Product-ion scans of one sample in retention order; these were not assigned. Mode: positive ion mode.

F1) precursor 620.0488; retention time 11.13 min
top, over 60%: 380.206,389.211,409.224,438.242,447.247,467.260
high, 25 to 60%: 438.743,467.762,496.278,505.282

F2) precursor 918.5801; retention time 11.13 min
top, over 60%: 117.079,175.115,389.211,447.247,505.282,563.318,621.354,679.389,737.425,795.460

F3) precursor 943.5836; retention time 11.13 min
top, over 60%: 940.035,940.535
high, 25 to 60%: 117.079,175.115,621.352,679.389,737.425,939.532,941.036,943.584

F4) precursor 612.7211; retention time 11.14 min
top, over 60%: 108.075,117.079,175.115,447.246
high, 25 to 60%: 87.036,137.092,157.106,389.210,505.283,563.318

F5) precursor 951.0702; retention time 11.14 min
top, over 60%: 117.079,175.114,186.105,389.211,447.247,505.283,563.317,621.354,679.388,737.424

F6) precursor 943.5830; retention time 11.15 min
top, over 60%: 940.033,940.536
high, 25 to 60%: 117.079,175.114,621.354,679.390,737.425,939.532,941.036,943.585

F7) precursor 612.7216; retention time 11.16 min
top, over 60%: 108.075,117.079,447.247
high, 25 to 60%: 137.093,157.106,175.115,233.151,389.210,505.282,563.318

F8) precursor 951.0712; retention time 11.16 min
top, over 60%: 117.079,175.114,186.105,389.211,447.247,505.283,563.316,621.354,679.389,737.427

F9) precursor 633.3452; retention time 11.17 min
top, over 60%: 629.697,630.032
high, 25 to 60%: 630.364
mid, 5 to 25%: 447.247,505.281,563.319,621.353,629.026,629.361,630.700

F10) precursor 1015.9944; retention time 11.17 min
top, over 60%: 931.546,932.048
high, 25 to 60%: 932.549
mid, 5 to 25%: 933.050,933.551
low, up to 5%: 200.217,934.053

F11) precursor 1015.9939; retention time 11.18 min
top, over 60%: 931.545,932.047
high, 25 to 60%: 932.549
mid, 5 to 25%: 933.050,933.552
low, up to 5%: 934.054

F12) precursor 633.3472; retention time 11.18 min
top, over 60%: 629.696,630.031
high, 25 to 60%: 630.364
mid, 5 to 25%: 447.245,505.280,563.318,621.351,629.028,629.364,630.699

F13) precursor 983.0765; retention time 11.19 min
top, over 60%: 983.077
mid, 5 to 25%: 175.114,447.248,505.282,563.318,621.353,679.391,737.425,930.539,931.043

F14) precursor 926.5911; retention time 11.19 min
top, over 60%: 447.246,505.282,563.318,621.353,679.389,737.425,795.460
high, 25 to 60%: 117.079,175.115,853.496

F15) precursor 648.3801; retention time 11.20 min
top, over 60%: 648.373
mid, 5 to 25%: 628.694,629.028,629.363
low, up to 5%: 117.079,389.211,447.247,505.281,621.356,629.695

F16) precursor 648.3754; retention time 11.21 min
top, over 60%: 648.374
mid, 5 to 25%: 628.694,629.028
low, up to 5%: 389.211,438.241,447.247,505.283,563.320,621.355,629.362

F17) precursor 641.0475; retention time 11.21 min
top, over 60%: 380.207,389.211,409.226,438.243,447.248,467.261
high, 25 to 60%: 117.079,409.727,496.279,505.284

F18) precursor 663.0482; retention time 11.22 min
top, over 60%: 663.048
low, up to 5%: 132.088,380.207,389.210,409.224,438.244,447.246,505.283,563.318,621.356

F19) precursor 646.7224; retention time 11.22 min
top, over 60%: 389.211,447.247,505.282,563.319,621.353,628.696,629.028
high, 25 to 60%: 409.224,438.243,629.364

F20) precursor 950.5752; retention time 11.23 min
top, over 60%: 117.079,175.115,186.104,447.247,505.282,563.319,621.355,679.389,737.426,795.463

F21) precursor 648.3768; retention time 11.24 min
top, over 60%: 648.377
low, up to 5%: 389.212,409.227,438.244,447.248,467.261,505.285,563.321,621.357,629.033

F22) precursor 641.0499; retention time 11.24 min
top, over 60%: 380.208,389.213,409.227,438.244,447.249,467.263,496.281
high, 25 to 60%: 117.080,438.746,505.284

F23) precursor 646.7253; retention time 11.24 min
top, over 60%: 389.212,409.227,438.244,447.248,467.263,505.285,563.321,621.357
high, 25 to 60%: 380.209,496.281

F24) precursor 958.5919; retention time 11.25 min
top, over 60%: 505.286,563.320,621.357,679.393,737.429,795.465,853.502,958.593
high, 25 to 60%: 931.551,932.053

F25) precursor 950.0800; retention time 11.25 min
top, over 60%: 117.080,175.116,389.213,447.248,505.285,563.321,621.357,679.392,737.430,795.465

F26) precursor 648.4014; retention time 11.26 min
top, over 60%: 648.401
low, up to 5%: 389.227,409.242,438.261,447.266,467.280,496.299,505.304,563.342,621.380

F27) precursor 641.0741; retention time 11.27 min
top, over 60%: 380.223,389.227,409.242,438.262,447.265,467.280,496.299
high, 25 to 60%: 438.762,467.781,505.304

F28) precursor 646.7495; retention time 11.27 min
top, over 60%: 389.227,409.242,438.260,447.266,467.280,505.305,563.342,621.380
high, 25 to 60%: 380.222,496.299

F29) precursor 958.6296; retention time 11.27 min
top, over 60%: 117.084,563.342,621.381,679.418,737.457,795.495,853.534,958.629
high, 25 to 60%: 175.122,505.304

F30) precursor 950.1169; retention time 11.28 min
top, over 60%: 117.084,175.122,389.227,447.266,505.304,563.342,621.380,679.418,737.456,795.494

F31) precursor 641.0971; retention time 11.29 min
top, over 60%: 380.236,389.241,409.256,438.276,447.281,467.296,496.317
high, 25 to 60%: 438.778,505.322,525.337

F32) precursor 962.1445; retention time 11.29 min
top, over 60%: 960.640
mid, 5 to 25%: 962.145

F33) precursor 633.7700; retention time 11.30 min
top, over 60%: 108.084,117.088,175.128,447.281,505.320
high, 25 to 60%: 137.103,157.118,233.168,389.241,563.361

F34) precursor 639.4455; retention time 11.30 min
top, over 60%: 380.236,389.241,409.256,438.277,447.281,467.297,496.317
high, 25 to 60%: 438.779,505.322,525.336

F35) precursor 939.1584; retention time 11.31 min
top, over 60%: 108.083,117.088,175.128
high, 25 to 60%: 99.078,115.072,137.103,157.118,233.168
mid, 5 to 25%: 87.043,166.123

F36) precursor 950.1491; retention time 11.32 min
top, over 60%: 117.088,175.128,389.241,447.281,505.321,563.362,621.401,679.442,737.482,795.522

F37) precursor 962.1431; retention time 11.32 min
top, over 60%: 960.638
mid, 5 to 25%: 962.143

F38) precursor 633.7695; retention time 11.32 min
top, over 60%: 108.084,117.088,175.128,447.281,505.322
high, 25 to 60%: 137.104,157.118,389.240,563.361,621.400

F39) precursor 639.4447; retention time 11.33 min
top, over 60%: 380.236,389.240,409.255,438.276,447.281,467.297
high, 25 to 60%: 438.778,496.316,505.321,525.336

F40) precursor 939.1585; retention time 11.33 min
top, over 60%: 108.083,117.088,175.128
high, 25 to 60%: 99.079,115.073,137.103,157.118,166.123,233.168
mid, 5 to 25%: 87.042

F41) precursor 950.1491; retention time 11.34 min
top, over 60%: 117.088,175.128,389.241,447.281,505.321,563.362,621.401,679.442,737.482,795.522

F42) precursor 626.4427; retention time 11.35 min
top, over 60%: 117.088
high, 25 to 60%: 87.043,99.078,108.085,115.073,157.117,175.128,233.168,623.012
mid, 5 to 25%: 624.016

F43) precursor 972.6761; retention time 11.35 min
top, over 60%: 969.126,969.628
high, 25 to 60%: 968.625,970.129,972.678
mid, 5 to 25%: 117.088,621.403,679.442,737.482,795.521

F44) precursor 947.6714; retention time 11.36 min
top, over 60%: 117.088,175.128,447.281,505.321,563.362,621.402,679.442,737.482,795.523,853.563

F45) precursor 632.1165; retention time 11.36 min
top, over 60%: 108.083,117.088,175.128,447.280
high, 25 to 60%: 115.073,137.103,157.117,389.240,505.322,563.362

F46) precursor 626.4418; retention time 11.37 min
top, over 60%: 117.088
high, 25 to 60%: 87.042,99.079,115.072,157.117,175.129,623.017
mid, 5 to 25%: 59.051,108.083,233.167

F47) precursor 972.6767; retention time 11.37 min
top, over 60%: 969.125,969.629
high, 25 to 60%: 968.624,970.127,972.677
mid, 5 to 25%: 117.088,175.128,679.442,737.482,795.524

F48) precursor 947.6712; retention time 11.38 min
top, over 60%: 117.088,175.128,389.241,447.281,505.321,563.362,621.401,679.442,737.482,795.523

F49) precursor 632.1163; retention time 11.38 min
top, over 60%: 108.083,117.088,175.128,447.280,505.322
high, 25 to 60%: 137.103,157.118,389.240,563.360,621.401

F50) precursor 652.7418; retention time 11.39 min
top, over 60%: 649.092,649.426
high, 25 to 60%: 649.760
mid, 5 to 25%: 648.423,648.757,650.095
low, up to 5%: 249.056,447.282,563.361,621.400

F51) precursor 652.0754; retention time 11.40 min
top, over 60%: 648.424,648.758,649.093
mid, 5 to 25%: 648.090,649.427,649.763

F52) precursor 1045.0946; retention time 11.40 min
top, over 60%: 960.639,961.141
high, 25 to 60%: 961.643,962.144
mid, 5 to 25%: 962.644
low, up to 5%: 200.232,963.145

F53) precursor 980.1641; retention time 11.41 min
top, over 60%: 117.088,175.128,186.119,447.281,505.322,563.363,621.404,679.441,737.484,795.523

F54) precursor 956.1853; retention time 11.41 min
top, over 60%: 505.321,563.362,621.401,679.443,737.483,795.522,853.563
high, 25 to 60%: 117.088,186.119,447.282

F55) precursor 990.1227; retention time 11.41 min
top, over 60%: 960.639,961.140
high, 25 to 60%: 961.641
mid, 5 to 25%: 962.144,962.645
low, up to 5%: 175.127,563.362,679.444,737.485,795.525

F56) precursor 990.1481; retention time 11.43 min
top, over 60%: 960.640,961.141,990.161
high, 25 to 60%: 961.642
mid, 5 to 25%: 737.483,962.142,962.647
low, up to 5%: 505.323,621.403,679.443

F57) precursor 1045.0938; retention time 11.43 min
top, over 60%: 960.640,961.141,961.644
high, 25 to 60%: 962.143
mid, 5 to 25%: 962.644
low, up to 5%: 200.233,963.148

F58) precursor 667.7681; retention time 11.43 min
top, over 60%: 667.771
high, 25 to 60%: 648.090,648.424,648.759
mid, 5 to 25%: 649.093
low, up to 5%: 438.277,447.280,505.320,621.402,649.429

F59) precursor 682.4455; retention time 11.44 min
top, over 60%: 682.446
mid, 5 to 25%: 132.098
low, up to 5%: 438.274,447.283,505.324,563.362,621.400,648.092,648.429,679.443

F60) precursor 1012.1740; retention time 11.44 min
top, over 60%: 1012.174
mid, 5 to 25%: 175.127,186.119,447.281,505.319,563.364,621.404,679.442,737.484,795.523

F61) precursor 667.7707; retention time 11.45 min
top, over 60%: 667.771
mid, 5 to 25%: 648.090,648.424,648.759
low, up to 5%: 438.278,447.281,467.296,563.362,621.402,649.093

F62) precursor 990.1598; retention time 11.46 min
top, over 60%: 990.161
mid, 5 to 25%: 960.639,961.141,961.642
low, up to 5%: 621.403,679.443,737.484,795.523,853.563,962.144

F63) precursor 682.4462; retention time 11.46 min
top, over 60%: 682.446
low, up to 5%: 132.099,389.243,438.275,447.282,563.363,621.402,648.091,667.435,679.442

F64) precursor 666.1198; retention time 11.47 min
top, over 60%: 648.091,648.424
high, 25 to 60%: 438.278,447.281,467.299,496.317,505.323,563.364,621.403,648.758

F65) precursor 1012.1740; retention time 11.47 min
top, over 60%: 1012.174
mid, 5 to 25%: 679.444,737.486
low, up to 5%: 117.088,175.129,447.281,505.320,563.363,621.402,795.525

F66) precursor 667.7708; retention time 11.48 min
top, over 60%: 667.771
low, up to 5%: 409.256,438.276,447.281,467.297,505.321,621.402,648.089,648.424,648.759

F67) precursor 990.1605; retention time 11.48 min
top, over 60%: 990.162
low, up to 5%: 563.363,621.401,679.443,737.484,795.524,960.640,961.142,961.644,987.683

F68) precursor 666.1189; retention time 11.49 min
top, over 60%: 389.241,409.256,438.276,447.281,467.297,505.322,563.362,621.402,648.089,648.425

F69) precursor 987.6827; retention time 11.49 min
top, over 60%: 563.362,621.402,679.442,737.482,795.523,853.563,960.640,961.140,987.682
high, 25 to 60%: 505.322

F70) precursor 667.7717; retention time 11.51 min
top, over 60%: 667.772
low, up to 5%: 389.241,409.257,438.278,447.282,467.297,496.318,505.323,563.362,621.404

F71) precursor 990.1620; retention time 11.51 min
top, over 60%: 990.163
low, up to 5%: 505.323,563.363,621.403,679.443,737.485,795.524,853.565,987.183,987.685

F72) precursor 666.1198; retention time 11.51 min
top, over 60%: 380.237,389.242,409.256,438.278,447.282,467.298,496.318,505.322,563.364,621.404

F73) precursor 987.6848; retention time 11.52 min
top, over 60%: 117.088,563.363,621.403,679.443,737.484,795.525,853.564,987.684
high, 25 to 60%: 447.282,505.323

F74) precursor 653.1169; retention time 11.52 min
top, over 60%: 108.083,117.089,175.129,447.282,505.321
high, 25 to 60%: 137.104,157.118,233.168,389.240,621.403

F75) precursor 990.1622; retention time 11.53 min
top, over 60%: 990.162
low, up to 5%: 117.088,563.362,621.402,679.444,737.484,795.526,853.565,911.604,987.684

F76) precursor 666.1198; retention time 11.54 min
top, over 60%: 380.237,389.242,409.257,438.277,447.282,467.297,505.323,525.337,563.362,621.403

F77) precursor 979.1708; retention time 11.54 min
top, over 60%: 117.088,175.129,447.282,505.322,563.362,621.401,679.443,737.483,795.525,853.564

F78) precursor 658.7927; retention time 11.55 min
top, over 60%: 380.237,409.256,438.277,447.282,467.298,496.318
high, 25 to 60%: 389.241,438.778,505.322,525.336

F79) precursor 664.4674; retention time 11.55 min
top, over 60%: 380.236,389.241,409.257,438.277,447.282,467.297,496.316,505.321,563.363,621.403

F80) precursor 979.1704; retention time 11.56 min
top, over 60%: 117.088,175.129,447.282,505.322,563.362,621.402,679.443,737.483,795.524,853.564

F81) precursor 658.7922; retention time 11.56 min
top, over 60%: 380.237,409.257,438.277,447.282,467.297,496.316
high, 25 to 60%: 389.241,438.779,467.799,525.337

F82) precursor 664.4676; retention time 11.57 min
top, over 60%: 380.237,389.242,409.257,438.277,447.281,467.297,496.318,505.322,563.361,621.403

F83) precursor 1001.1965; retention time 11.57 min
top, over 60%: 997.647,998.147,998.650
high, 25 to 60%: 999.149,1001.197
mid, 5 to 25%: 175.129,621.401,679.444,737.484,999.653

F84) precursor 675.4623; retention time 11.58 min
top, over 60%: 563.361,621.399,672.764,673.097,673.432
high, 25 to 60%: 117.087,389.241,447.283,505.318,673.767

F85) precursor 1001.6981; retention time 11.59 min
top, over 60%: 998.147,998.648
high, 25 to 60%: 997.646,999.149,1001.697
mid, 5 to 25%: 117.088,175.129,679.443,737.484,999.655

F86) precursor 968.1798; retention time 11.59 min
top, over 60%: 108.083,117.088,175.129,233.168
high, 25 to 60%: 99.078,115.073,137.103,157.118,166.124
mid, 5 to 25%: 87.043

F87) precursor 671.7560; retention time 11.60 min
top, over 60%: 668.105,668.440
high, 25 to 60%: 668.774
mid, 5 to 25%: 667.771,669.108
low, up to 5%: 667.436,669.444

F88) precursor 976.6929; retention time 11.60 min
top, over 60%: 117.088,175.129,447.282,505.322,563.362,621.403,679.443,737.483,795.524,853.565

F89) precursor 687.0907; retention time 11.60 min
top, over 60%: 667.438,667.770
high, 25 to 60%: 668.106,668.440
mid, 5 to 25%: 668.775
low, up to 5%: 669.104

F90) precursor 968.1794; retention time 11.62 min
top, over 60%: 108.084,117.088,175.128
high, 25 to 60%: 115.073,137.103,157.118,166.123,233.168
mid, 5 to 25%: 99.078,291.209

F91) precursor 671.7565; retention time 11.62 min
top, over 60%: 668.105,668.439
high, 25 to 60%: 668.773
mid, 5 to 25%: 667.771,669.108
low, up to 5%: 667.436,669.442

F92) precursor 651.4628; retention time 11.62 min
top, over 60%: 108.083
high, 25 to 60%: 117.088,137.103,157.117,166.123,175.128,389.242,447.280,505.322,563.361

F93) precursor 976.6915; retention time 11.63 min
top, over 60%: 117.088,175.128,447.281,505.321,563.361,621.402,679.442,737.482,795.523,853.563

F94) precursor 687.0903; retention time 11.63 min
top, over 60%: 667.436,667.769
high, 25 to 60%: 668.104
mid, 5 to 25%: 668.438,668.773
low, up to 5%: 669.105

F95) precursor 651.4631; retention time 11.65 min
top, over 60%: 108.083,117.088
high, 25 to 60%: 137.103,157.117,166.124,175.128,389.241,447.280,505.324,563.363

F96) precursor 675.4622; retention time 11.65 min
top, over 60%: 672.762,673.097,673.434
high, 25 to 60%: 389.242,447.283,505.324,563.361,621.399,673.760
mid, 5 to 25%: 622.411

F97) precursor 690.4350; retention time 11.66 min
top, over 60%: 667.435,667.771,668.105
high, 25 to 60%: 668.441
mid, 5 to 25%: 668.773,686.784,687.118,687.453,687.786
low, up to 5%: 669.108

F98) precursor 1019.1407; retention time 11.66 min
top, over 60%: 989.659,990.161
high, 25 to 60%: 990.661
mid, 5 to 25%: 991.164,991.667
low, up to 5%: 679.443,737.482,795.530

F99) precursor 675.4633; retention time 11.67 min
top, over 60%: 672.761,673.096,673.432
high, 25 to 60%: 117.087,389.241,447.283,505.322,563.361,621.402,673.768

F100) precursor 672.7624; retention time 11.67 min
top, over 60%: 669.110
high, 25 to 60%: 669.440,672.763
mid, 5 to 25%: 365.141,505.322,563.360,621.403,668.439,668.775,669.777

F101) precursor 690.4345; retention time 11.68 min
top, over 60%: 667.437,667.772,668.106
high, 25 to 60%: 668.441,687.119,687.453
mid, 5 to 25%: 668.776,686.784,687.787,688.125

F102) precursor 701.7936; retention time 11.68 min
top, over 60%: 701.793
mid, 5 to 25%: 132.099,667.438,667.770
low, up to 5%: 409.259,447.282,505.322,621.399,668.102,679.439

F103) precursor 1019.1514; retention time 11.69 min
top, over 60%: 989.661,990.162
high, 25 to 60%: 990.664
mid, 5 to 25%: 991.164,991.667
low, up to 5%: 117.089,621.401,679.444,737.484,795.522

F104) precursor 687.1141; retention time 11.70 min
top, over 60%: 667.437,667.772,687.118
high, 25 to 60%: 668.106
mid, 5 to 25%: 668.439,668.775
low, up to 5%: 438.278,447.282,467.297,679.447

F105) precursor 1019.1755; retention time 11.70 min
top, over 60%: 1019.182
high, 25 to 60%: 989.660,990.163,990.664
mid, 5 to 25%: 991.165
low, up to 5%: 679.441,737.483,795.524,991.668,1017.673

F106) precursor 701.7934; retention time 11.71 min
top, over 60%: 701.792
mid, 5 to 25%: 132.099
low, up to 5%: 86.094,438.276,447.285,467.301,563.362,667.435,667.771,679.445

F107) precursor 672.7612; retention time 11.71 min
top, over 60%: 669.108
high, 25 to 60%: 668.775,669.443
mid, 5 to 25%: 447.282,505.324,563.361,621.402,668.441,669.777,672.764

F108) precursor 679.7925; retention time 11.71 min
top, over 60%: 380.236,389.242,409.256,438.277,447.281,467.297,496.319
high, 25 to 60%: 525.338,621.402,676.768

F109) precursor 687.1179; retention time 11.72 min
top, over 60%: 687.119
mid, 5 to 25%: 667.438,667.772,668.107
low, up to 5%: 409.257,438.277,447.282,467.296,668.439,679.443

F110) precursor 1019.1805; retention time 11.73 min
top, over 60%: 1019.182
mid, 5 to 25%: 989.660,990.163,990.664
low, up to 5%: 621.405,679.442,737.484,795.526,991.165,1016.706

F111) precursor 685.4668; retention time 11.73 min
top, over 60%: 667.438,667.772
high, 25 to 60%: 668.106
mid, 5 to 25%: 389.240,409.257,438.277,467.297,505.322,668.440,679.445

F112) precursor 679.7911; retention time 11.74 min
top, over 60%: 380.237,409.257,438.277,447.281,467.297,496.318
high, 25 to 60%: 389.241,438.778,505.322,525.336

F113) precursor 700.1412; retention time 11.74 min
top, over 60%: 132.099,409.255,438.277,447.280,467.295,505.324,563.362,621.404,679.441
high, 25 to 60%: 389.246

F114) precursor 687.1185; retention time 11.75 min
top, over 60%: 687.119
low, up to 5%: 409.258,438.277,447.282,467.297,667.437,667.772,668.108,679.443,685.420

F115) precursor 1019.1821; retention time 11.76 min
top, over 60%: 1019.183
mid, 5 to 25%: 990.163
low, up to 5%: 621.403,679.443,737.484,795.525,853.566,989.662,990.665,1016.705

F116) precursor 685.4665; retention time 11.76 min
top, over 60%: 409.257,438.277,467.297,667.438,667.772,679.444
high, 25 to 60%: 447.282,505.322,563.363,621.403

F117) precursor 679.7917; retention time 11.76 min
top, over 60%: 380.237,409.256,438.277,447.282,467.298,496.318
high, 25 to 60%: 389.242,467.800,505.323,525.338

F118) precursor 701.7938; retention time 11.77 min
top, over 60%: 701.794
mid, 5 to 25%: 686.784,687.119
low, up to 5%: 389.241,438.278,447.282,496.319,505.323,679.445,687.454

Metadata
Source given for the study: food fermentation metagenome
MS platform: maXis
Preparation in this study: Standard ethanol extraction; C18 reversed-phase UHPLC, Bruker maXis Impact QTOF, positive polarity LC-MS/MS.
Food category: Yeast
Extract: ethanol
Material: European Ale Yeast
Method: C18 RP-UHPLC, positive polarity, maXis Impact
Project: GFOP - Food - Plate18 fermentedLQ
Keywords: Global FoodOmics, GFOP, food, fermented, liquid, beverage
MassIVE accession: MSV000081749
